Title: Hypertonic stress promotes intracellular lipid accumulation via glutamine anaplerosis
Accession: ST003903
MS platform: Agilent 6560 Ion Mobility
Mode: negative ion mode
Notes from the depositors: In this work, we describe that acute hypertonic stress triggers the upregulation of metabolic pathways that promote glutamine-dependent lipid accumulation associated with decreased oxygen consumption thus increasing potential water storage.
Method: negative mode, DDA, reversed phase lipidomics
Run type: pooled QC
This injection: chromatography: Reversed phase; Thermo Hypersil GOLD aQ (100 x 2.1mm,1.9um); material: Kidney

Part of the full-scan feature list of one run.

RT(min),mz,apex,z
22.45,385.012,4.4e3,-
22.45,641.035,4.1e3,-
22.45,583.029,4.1e3,-
22.45,807.045,4.0e3,-
22.45,377.008,4.0e3,-
22.45,677.036,3.9e3,-
22.45,419.016,3.9e3,-
22.45,615.031,3.9e3,-
22.45,331.004,3.8e3,-
22.45,613.025,3.7e3,-
22.45,489.019,3.6e3,-
22.45,283.003,3.6e3,-
22.45,517.025,3.4e3,-
22.45,789.049,3.3e3,-
22.46,241.008,5.1e3,-
22.46,671.037,3.8e3,-
22.46,565.031,3.8e3,-
22.46,435.013,3.7e3,-
22.46,345.009,3.6e3,-
22.46,633.038,3.5e3,-
22.46,393.011,3.4e3,-
22.47,276.994,4.8e3,-
22.47,513.019,4.5e3,-
22.47,785.044,3.9e3,-
22.47,387.019,3.8e3,-
22.47,535.020,3.8e3,-
22.47,349.007,3.5e3,-
22.47,409.011,3.4e3,-
22.47,741.040,3.3e3,-
22.49,805.044,3.9e3,-
22.49,777.043,3.7e3,-
22.49,685.039,3.5e3,-
22.49,282.999,3.3e3,-
22.49,557.023,3.3e3,-
22.51,351.007,5.1e3,-
22.51,391.004,5.0e3,-
22.51,355.013,4.9e3,-
22.51,363.007,4.4e3,-
22.51,317.004,4.0e3,-
22.51,505.017,4.0e3,-
22.51,651.033,3.9e3,-
22.51,953.059,3.7e3,-
22.51,719.040,3.6e3,-
22.51,819.051,3.5e3,-
22.51,284.996,3.3e3,-
22.51,315.008,3.3e3,-
22.52,309.001,6.1e3,-
22.52,358.999,5.0e3,-
22.52,395.011,4.3e3,-
22.52,563.026,4.0e3,-
22.52,483.020,3.7e3,-
22.52,545.031,3.6e3,-
22.52,296.997,3.4e3,-
22.54,497.021,4.1e3,-
22.54,659.033,4.0e3,-
22.54,711.040,3.8e3,-
22.54,663.031,3.7e3,-
22.54,353.006,3.6e3,-
22.54,745.032,3.6e3,-
22.54,939.063,3.5e3,-
22.54,254.987,3.5e3,-
22.54,365.008,3.3e3,-
22.55,743.043,4.0e3,-
22.55,495.020,3.8e3,-
22.55,751.046,3.7e3,-
22.55,475.021,3.6e3,-
22.55,521.022,3.4e3,-
22.55,607.033,3.4e3,-
22.57,383.011,5.2e3,-
22.57,389.007,4.1e3,-
22.57,336.999,3.9e3,-
22.57,705.041,3.7e3,-
22.57,264.993,3.6e3,-
22.57,517.018,3.5e3,-
22.57,793.046,3.5e3,-
22.57,441.008,3.4e3,-
22.57,471.014,3.3e3,-
22.58,403.011,4.0e3,-
22.58,419.002,3.9e3,-
22.58,639.037,3.9e3,-
22.58,335.004,3.5e3,-
22.58,507.024,3.4e3,-
22.58,485.012,3.4e3,-
22.58,377.009,3.3e3,-
22.60,423.009,4.7e3,-
22.60,691.043,3.3e3,-
22.60,631.033,3.3e3,-
22.61,286.995,4.4e3,-
22.61,577.023,3.6e3,-
22.61,415.018,3.4e3,-
22.61,411.017,3.3e3,-
22.63,683.032,3.8e3,-
22.63,537.025,3.7e3,-
22.65,276.994,4.1e3,-
22.65,437.021,4.1e3,-
22.65,543.022,3.9e3,-
22.65,609.032,3.6e3,-
22.65,565.027,3.6e3,-
22.65,497.026,3.5e3,-
22.65,451.003,3.3e3,-
